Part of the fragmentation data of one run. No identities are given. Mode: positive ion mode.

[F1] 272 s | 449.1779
# M/Z, I(rel)
449.184, 100
447.234, 27
429.212, 13
203.122, 13
245.093, 12
276.200, 12
133.084, 12
127.115, 11
390.182, 11
322.208, 10
125.093, 10
233.079, 10
281.182, 9
141.090, 9
397.215, 9
99.045, 9
410.184, 9
292.118, 8
318.168, 8
335.207, 8
430.249, 8
163.123, 8
189.117, 8
234.080, 8
285.108, 8
415.247, 8
227.120, 8
281.128, 8
367.039, 8
429.984, 8
331.129, 8
333.213, 8
247.068, 7
333.094, 7
376.291, 7
391.212, 7

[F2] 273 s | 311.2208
# M/Z, I(rel)
293.216, 100
275.200, 52
295.219, 37
295.194, 32
309.213, 32
277.218, 28
293.171, 26
294.212, 23
175.112, 22
191.147, 19
135.083, 19
189.109, 19
177.127, 19
163.119, 18
107.085, 17
105.074, 16
177.111, 16
175.150, 15
239.172, 13
275.170, 13
276.176, 13
159.070, 13
181.120, 13
169.119, 12
99.074, 12
157.078, 12
208.097, 12
133.104, 12
139.116, 12
149.095, 12
257.193, 12
276.241, 12
257.164, 11
161.096, 11
179.104, 11
157.114, 11

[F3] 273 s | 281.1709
# M/Z, I(rel)
281.172, 100
211.082, 25
245.162, 16
183.090, 16
279.163, 15
171.117, 15
263.145, 13
217.146, 13
213.094, 12
129.088, 12
246.131, 12
139.107, 11
265.147, 11
213.158, 10
241.085, 10
203.047, 10
133.078, 9
264.171, 9
121.064, 9
127.115, 9
174.074, 9
225.100, 9
246.225, 9
265.170, 8
201.046, 8
245.115, 8
97.067, 8
167.101, 8
183.061, 8
271.062, 8
93.069, 8
205.120, 8
236.226, 8
95.087, 7
235.088, 7
138.122, 7

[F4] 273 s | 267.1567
# M/Z, I(rel)
267.156, 100
251.166, 11
95.081, 9
181.059, 9
147.104, 8
231.137, 8
99.048, 7
189.088, 7
219.174, 7
263.071, 6
249.164, 6
251.201, 5
248.146, 5
137.130, 5
186.149, 5
233.157, 5
153.092, 4
214.127, 4
248.245, 4
251.077, 4
151.063, 3
250.245, 3
123.063, 2
265.139, 2

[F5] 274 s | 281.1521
# M/Z, I(rel)
281.149, 100
117.069, 27
211.072, 17
131.078, 16
212.076, 13
163.074, 13
99.084, 13
225.087, 13
187.112, 12
123.044, 11
96.079, 11
244.169, 10
181.165, 10
279.160, 10
111.120, 10
207.067, 10
157.123, 9
147.056, 9
171.121, 9
163.151, 9
199.069, 9
187.062, 8
107.048, 8
133.067, 8
161.090, 8
209.191, 8
133.047, 8
142.031, 8
181.121, 8
203.142, 8
279.146, 8
123.026, 8
143.077, 8
185.018, 8
245.114, 7
265.224, 7

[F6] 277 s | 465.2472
# M/Z, I(rel)
463.268, 100
465.249, 83
219.173, 20
229.197, 20
143.109, 19
432.247, 19
361.223, 18
204.109, 17
319.163, 17
355.196, 17
121.095, 16
421.229, 16
175.104, 16
249.149, 15
189.110, 15
197.084, 15
235.143, 15
357.221, 15
200.077, 15
315.213, 15
155.096, 14
381.165, 14
168.063, 14
321.184, 14
305.145, 14
261.151, 14
303.136, 14
149.019, 13
290.208, 13
295.138, 13
351.235, 13
101.058, 13
107.054, 13
242.155, 13
277.045, 13
427.257, 13

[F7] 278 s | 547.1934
# M/Z, I(rel)
337.102, 100
338.111, 19
233.077, 13
545.298, 11
261.110, 7
359.116, 7
309.145, 6
394.205, 5
529.344, 5
309.178, 5
335.194, 5
339.110, 4
337.034, 4
334.139, 4
149.083, 4
545.353, 4

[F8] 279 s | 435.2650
# M/Z, I(rel)
435.267, 100
433.255, 30
433.220, 18
415.240, 16
332.160, 15
399.205, 15
233.071, 15
329.224, 11
263.168, 10
175.114, 10
395.137, 9
195.107, 9
347.297, 9
225.124, 8
207.047, 8
97.066, 8
163.053, 8
385.154, 8
133.094, 8
242.192, 8
295.176, 8
251.100, 7
335.184, 7
250.129, 7
257.158, 7
423.216, 7
245.144, 7
417.164, 7
278.149, 7
162.070, 6
239.161, 6
292.137, 6
189.060, 6
223.085, 6
319.188, 6
397.204, 6

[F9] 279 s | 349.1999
# M/Z, I(rel)
347.186, 100
253.003, 41
297.213, 41
259.210, 37
333.162, 36
205.153, 34
277.205, 34
139.108, 34
149.058, 33
251.141, 33
143.110, 32
145.104, 32
189.104, 31
137.139, 31
191.107, 31
159.125, 29
178.897, 29
170.062, 28
240.861, 28
347.226, 28
97.095, 27
179.152, 27
209.152, 27
329.165, 27
288.120, 26
295.255, 26
303.213, 25
333.215, 25
240.067, 25
297.177, 25
329.198, 25
333.071, 25
193.079, 24
313.244, 24
327.655, 24
199.182, 23

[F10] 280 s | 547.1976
# M/Z, I(rel)
337.104, 100
338.110, 22
233.077, 12
545.356, 9
261.106, 6
265.134, 5
109.102, 5
143.104, 5
261.161, 5
339.113, 5
545.268, 5
226.159, 5
337.029, 5
545.323, 5
301.209, 4
335.225, 4

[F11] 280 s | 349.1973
# M/Z, I(rel)
349.194, 100
347.181, 31
277.222, 19
153.043, 14
271.119, 14
347.224, 14
107.047, 13
137.095, 13
268.175, 13
249.092, 12
152.121, 11
331.115, 11
333.056, 11
181.122, 11
173.128, 10
347.083, 10
109.067, 9
195.105, 9
233.169, 8
183.104, 8
219.083, 8
230.155, 8
333.208, 8
248.196, 8
281.195, 8
284.224, 7
177.105, 7
292.146, 7
329.144, 7
278.229, 7
331.185, 6
114.073, 6
261.144, 6
251.203, 6
235.148, 5
257.191, 5

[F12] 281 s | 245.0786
# M/Z, I(rel)
245.075, 100
227.135, 13
189.064, 11
181.161, 11
216.118, 11
231.094, 10
239.090, 9
226.161, 9
167.112, 9
125.099, 9
217.072, 7
226.199, 6
198.224, 6

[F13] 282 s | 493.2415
# M/Z, I(rel)
493.234, 100
491.301, 56
491.200, 51
249.107, 34
238.111, 28
239.131, 27
311.198, 25
337.111, 24
171.089, 22
433.246, 18
490.288, 18
177.107, 17
223.135, 16
358.194, 16
267.075, 15
163.070, 15
171.125, 15
322.120, 15
475.232, 14
265.090, 14
473.346, 14
365.148, 13
168.139, 13
183.142, 13
479.206, 13
247.114, 13
261.041, 13
247.142, 12
393.248, 12
476.302, 12
478.297, 12
95.080, 12
143.111, 12
234.066, 12
235.123, 12
337.218, 12

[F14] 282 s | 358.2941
# M/Z, I(rel)
358.297, 100
163.077, 29
76.042, 10
356.283, 8
105.036, 6
356.253, 6
341.201, 5
179.100, 5
163.052, 4
76.027, 4
324.243, 4
129.083, 4
123.077, 4
319.169, 4
117.016, 4
356.224, 3
252.146, 3
125.070, 3
257.142, 3
109.093, 3
123.122, 3
115.100, 3
339.184, 3
115.078, 3
101.099, 3
294.244, 3
138.084, 3
279.243, 3
356.371, 3
228.129, 2
351.125, 2
147.001, 2
207.103, 2
149.055, 2
164.065, 2
266.255, 2

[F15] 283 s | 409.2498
# M/Z, I(rel)
409.255, 100
407.234, 23
393.240, 12
167.142, 9
388.134, 8
163.073, 8
221.052, 8
250.126, 8
207.143, 7
173.111, 7
240.172, 7
407.293, 7
107.076, 7
141.089, 7
197.044, 7
239.098, 7
208.083, 6
147.046, 6
207.102, 6
306.169, 6
317.156, 6
371.170, 6
391.200, 6
162.102, 6
165.122, 6
263.069, 6
369.192, 6
114.096, 6
237.139, 6
238.134, 6
127.109, 6
319.251, 6
105.070, 6
264.167, 6
309.196, 6
339.243, 6

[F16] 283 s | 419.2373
# M/Z, I(rel)
419.236, 100
417.183, 17
417.264, 16
417.223, 10
251.098, 8
401.200, 8
203.121, 8
228.130, 7
315.137, 7
349.179, 7
130.128, 7
402.251, 7
244.216, 7
97.102, 6
241.110, 6
225.043, 6
153.094, 6
219.166, 6
278.955, 6
189.091, 5
233.084, 5
301.201, 5
111.083, 5
213.160, 5
339.235, 5
189.112, 5
363.148, 5
157.088, 5
229.133, 5
263.143, 5
385.236, 5
341.301, 4
181.092, 4
191.134, 4
311.034, 4
215.106, 4

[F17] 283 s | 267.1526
# M/Z, I(rel)
115.040, 100
249.205, 75
159.880, 74
231.172, 70
250.189, 68
246.060, 67
198.981, 62
205.198, 59
246.144, 57
249.182, 54
198.085, 51
135.042, 49
149.061, 49
220.141, 49
206.949, 48
215.027, 48
245.970, 47
86.044, 45
265.175, 39
172.008, 38
177.091, 37
239.870, 31
251.194, 31
217.065, 17
141.992, 16
155.094, 11

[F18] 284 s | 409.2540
# M/Z, I(rel)
409.256, 100
407.250, 14
407.214, 14
245.067, 6
241.238, 6
250.152, 6
239.127, 6
165.071, 6
393.218, 6
275.166, 5
100.046, 5
375.202, 5
257.038, 5
375.230, 5
353.272, 5
387.192, 5
233.061, 5
152.071, 5
355.231, 4
295.166, 4
293.125, 4
353.160, 4
280.197, 4
386.132, 4
175.124, 4
219.025, 4
285.154, 4
309.204, 4
373.282, 4
354.844, 3
393.252, 3
293.172, 3
269.140, 3
259.006, 3
327.209, 3
333.220, 3

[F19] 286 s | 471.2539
# M/Z, I(rel)
227.130, 100
453.236, 86
261.103, 72
245.138, 68
471.255, 39
163.120, 32
228.105, 32
283.155, 29
189.110, 28
245.174, 25
313.130, 25
233.045, 24
234.085, 23
297.134, 23
269.138, 22
469.278, 22
99.040, 22
199.130, 22
178.117, 21
229.080, 21
94.072, 20
93.057, 19
111.055, 19
125.093, 19
228.137, 18
241.142, 18
246.142, 18
419.251, 18
165.095, 18
287.103, 18
454.230, 18
97.063, 17
469.243, 17
199.154, 17
469.139, 17
233.081, 17

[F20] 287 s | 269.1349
# M/Z, I(rel)
267.149, 100
251.210, 65
155.111, 58
117.065, 43
222.196, 42
135.120, 39
246.061, 39
205.157, 36
253.175, 35
121.104, 32
81.067, 30
233.152, 29
233.227, 27
203.136, 26
213.032, 23
95.087, 23

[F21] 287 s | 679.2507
# M/Z, I(rel)
365.135, 100
337.105, 66
366.140, 25
365.188, 7
366.096, 6
338.111, 6
243.091, 5

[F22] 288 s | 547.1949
# M/Z, I(rel)
337.104, 100
338.113, 22
545.346, 14
233.079, 11
545.266, 10
338.078, 9
529.286, 9
529.324, 8
245.133, 7
373.210, 7
227.127, 7
359.173, 7
373.233, 7
513.306, 7
308.197, 6
361.200, 6
349.179, 6
237.152, 6
337.222, 6
527.322, 6
228.138, 6
387.172, 6
530.268, 6
269.164, 6
298.205, 6
249.151, 5
301.297, 5
347.182, 5
451.273, 5
96.043, 5
411.286, 5
341.193, 5
361.125, 5
200.059, 5
511.352, 5
189.099, 4

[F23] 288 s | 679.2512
# M/Z, I(rel)
365.134, 100
337.107, 46
366.139, 23
338.108, 12
365.192, 6
365.067, 5

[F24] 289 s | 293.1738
# M/Z, I(rel)
293.175, 100
277.191, 29
291.175, 27
216.064, 27
277.218, 26
173.121, 22
189.106, 21
123.029, 17
249.232, 17
99.046, 17
170.056, 17
181.126, 17
275.127, 16
183.144, 15
203.020, 15
291.123, 15
274.140, 15
265.187, 14
178.997, 14
187.138, 14
180.107, 13
249.062, 13
276.121, 13
162.096, 13
192.131, 13
275.198, 13
233.161, 13
162.139, 12
229.145, 12
253.212, 11
222.127, 11
249.149, 11
275.152, 11
183.103, 10
267.011, 10
291.227, 10

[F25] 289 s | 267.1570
# M/Z, I(rel)
267.155, 100
251.196, 26
249.177, 24
165.088, 16
168.074, 13
250.142, 12
177.168, 10
211.106, 9
133.069, 9
163.067, 8
233.202, 8
265.144, 8
207.136, 8
191.102, 7
265.213, 7
248.168, 6
261.099, 6

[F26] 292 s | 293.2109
# M/Z, I(rel)
275.208, 100
205.126, 99
95.053, 77
107.051, 76
276.213, 72
177.115, 70
179.138, 70
257.186, 66
277.218, 55
185.054, 51
271.123, 50
177.168, 50
177.134, 48
187.115, 45
151.063, 42
161.094, 42
166.135, 41
183.001, 40
193.115, 38
275.167, 38
143.107, 38
175.122, 38
99.081, 37
119.081, 34
276.007, 34
171.104, 34
213.169, 34
217.083, 34
111.080, 33
141.090, 33
215.013, 33
249.224, 33
209.122, 30
192.154, 30
200.108, 30
139.110, 29

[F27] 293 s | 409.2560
# M/Z, I(rel)
409.259, 100
407.243, 15
407.175, 7
392.255, 6
337.107, 5
292.188, 5
374.226, 4
149.068, 4
222.100, 4
128.040, 4
385.084, 4
265.106, 4
357.247, 4
209.107, 4
321.248, 4
335.224, 4
373.248, 4
95.083, 4
383.162, 4
332.170, 4
357.111, 4
305.123, 4
389.189, 4
391.208, 4
171.065, 4
307.159, 4
385.203, 4
366.129, 3
273.150, 3
317.166, 3
354.267, 3
392.293, 3
305.032, 3
391.247, 3
329.211, 3
372.276, 3

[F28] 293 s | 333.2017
# M/Z, I(rel)
333.202, 100
149.062, 18
149.043, 12
285.069, 7
331.180, 6
314.213, 6
279.239, 6
105.037, 6
279.206, 5
287.113, 5
93.058, 4
178.175, 4
315.178, 3
148.982, 3
178.989, 3
317.206, 3
286.093, 3
312.194, 3
243.210, 3
107.089, 3
185.120, 3
249.038, 3
298.253, 3
216.101, 3
315.123, 3
105.072, 2
150.067, 2
177.999, 2
202.135, 2
247.089, 2
296.227, 2
245.078, 2
260.094, 2
271.232, 2
175.142, 2
215.023, 2

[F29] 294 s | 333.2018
# M/Z, I(rel)
333.202, 100
149.060, 91
279.228, 15
280.230, 15
279.201, 11
149.025, 10
331.187, 9
105.033, 8
315.217, 8
297.247, 8
183.133, 7
169.115, 7
173.117, 6
278.211, 6
166.056, 5
123.114, 5
308.122, 5
149.089, 5
315.116, 5
167.066, 5
306.113, 5
153.156, 5
189.111, 5
155.144, 4
243.090, 4
177.079, 4
245.009, 4
149.125, 4
165.055, 4
181.124, 4
137.055, 4
315.142, 4
243.134, 4
101.080, 4
171.097, 4
183.055, 4

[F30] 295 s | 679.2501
# M/Z, I(rel)
365.134, 100
337.102, 52
366.139, 19
338.106, 13
337.048, 6
363.184, 5
367.149, 4
335.092, 4
335.217, 4

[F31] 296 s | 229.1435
# M/Z, I(rel)
229.143, 100
174.116, 13
153.091, 13
195.134, 11
173.118, 11
119.088, 10
127.115, 10
149.055, 10
227.167, 10
155.106, 9
115.071, 9
173.103, 9
212.099, 9
223.083, 8
204.959, 8
224.944, 7
92.058, 5

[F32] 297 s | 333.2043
# M/Z, I(rel)
149.060, 100
333.200, 87
279.230, 9
151.095, 8
273.228, 7
313.224, 7
139.080, 7
91.054, 6
331.194, 6
315.101, 6
137.090, 6
151.070, 5
317.214, 5
217.030, 5
139.107, 5
233.170, 5
233.233, 5
153.122, 5
198.030, 5
151.054, 4
237.922, 4
155.137, 4
331.157, 4
107.074, 4
207.062, 4
260.211, 4
281.137, 4
315.127, 4

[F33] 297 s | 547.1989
# M/Z, I(rel)
337.105, 100
233.075, 17
338.116, 15
233.046, 8
171.101, 7
545.336, 6
335.181, 5
545.212, 5
213.104, 5
270.178, 5
235.132, 5
263.163, 5
263.080, 4
309.164, 4
269.195, 4
511.364, 4
359.213, 4
339.105, 4
399.167, 4

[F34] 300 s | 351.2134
# M/Z, I(rel)
349.205, 100
123.046, 25
334.173, 24
107.083, 23
123.109, 20
109.096, 20
159.119, 20
187.124, 20
226.961, 19
182.153, 18
349.145, 17
349.296, 17
149.065, 16
332.816, 15
235.224, 14
259.157, 14
253.088, 14
139.078, 13
232.210, 13
302.137, 13
311.191, 13
315.189, 13
311.050, 12
279.212, 12
155.047, 12
185.100, 11
346.128, 11
348.891, 10
349.254, 10
183.130, 9
232.164, 9
137.097, 8
247.133, 8
280.155, 8
135.110, 7
213.110, 6

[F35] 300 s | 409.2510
# M/Z, I(rel)
409.254, 100
407.243, 29
223.130, 14
375.297, 10
99.080, 10
189.086, 10
149.136, 8
112.043, 8
221.137, 8
295.152, 8
153.092, 8
253.033, 8
177.172, 8
404.182, 7
283.163, 7
221.159, 7
359.090, 7
140.102, 7
379.210, 7
245.062, 7
387.213, 7
238.102, 6
101.023, 6
227.115, 6
299.206, 6
133.100, 6
199.167, 6
308.166, 6
266.117, 6
365.174, 6
169.103, 6
267.102, 6
393.281, 6
231.199, 5
306.126, 5
212.131, 5

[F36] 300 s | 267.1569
# M/Z, I(rel)
267.155, 100
193.121, 9
206.117, 9
249.115, 8
241.189, 8
245.010, 8
256.037, 8
262.037, 8
246.035, 8
247.245, 7
197.127, 7
113.066, 7
245.052, 7
261.064, 7
141.084, 6
123.110, 6
133.092, 6
109.102, 6
207.178, 6
155.112, 6
251.242, 5
232.190, 5
249.145, 4

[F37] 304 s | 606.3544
# M/Z, I(rel)
365.131, 100
401.212, 70
337.097, 47
366.137, 46
261.095, 42
603.370, 40
603.317, 40
293.179, 39
359.217, 36
335.222, 33
264.109, 32
267.152, 31
333.179, 31
337.059, 30
337.227, 30
401.172, 30
415.221, 30
367.140, 29
571.293, 29
571.330, 29
225.115, 27
135.084, 27
383.210, 27
235.087, 26
328.089, 26
335.177, 25
279.158, 25
512.289, 25
223.090, 24
261.117, 24
283.149, 24
589.330, 24
268.158, 23
137.099, 23
277.174, 23
365.194, 23

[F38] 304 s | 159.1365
# M/Z, I(rel)
159.136, 100
89.058, 43
95.075, 33
98.074, 31
101.059, 23
103.080, 20
139.112, 18
117.097, 17

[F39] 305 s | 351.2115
# M/Z, I(rel)
351.211, 100
349.197, 35
335.167, 9
331.191, 7
243.064, 6
263.041, 6
191.022, 5
180.117, 5
130.986, 5
250.118, 5
275.111, 5
209.084, 5
349.152, 5
155.091, 5
259.101, 5
335.220, 5
349.239, 5
140.050, 5
161.126, 5
237.110, 5
280.165, 5
257.127, 4
225.143, 4
315.201, 4
95.083, 4
179.176, 4
235.117, 4
235.179, 4
309.173, 4
312.210, 4
236.147, 4
249.111, 4
175.138, 4
265.164, 4
197.064, 4
294.180, 4

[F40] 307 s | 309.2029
# M/Z, I(rel)
291.192, 100
263.205, 37
307.187, 36
293.161, 35
137.138, 33
193.133, 33
135.080, 32
207.065, 28
264.194, 27
257.183, 25
173.130, 24
245.073, 24
165.044, 23
293.191, 23
123.042, 21
149.132, 21
169.090, 21
199.112, 20
255.176, 19
291.144, 19
294.186, 18
151.077, 17
193.109, 17
145.086, 17
204.147, 16
91.047, 16
157.084, 16
189.050, 16
289.177, 15
307.141, 15
293.234, 15
109.106, 15
179.150, 14
235.136, 14
105.075, 14
123.073, 14

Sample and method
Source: Homo sapiens
Acquired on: maXis
Study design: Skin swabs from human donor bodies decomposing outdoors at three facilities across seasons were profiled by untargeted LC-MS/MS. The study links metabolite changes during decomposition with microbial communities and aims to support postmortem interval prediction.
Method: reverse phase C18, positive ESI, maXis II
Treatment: decomposition of donor body outdoors
Material: skin swab
Clinical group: deceased
Extract: 80% methanol
Title: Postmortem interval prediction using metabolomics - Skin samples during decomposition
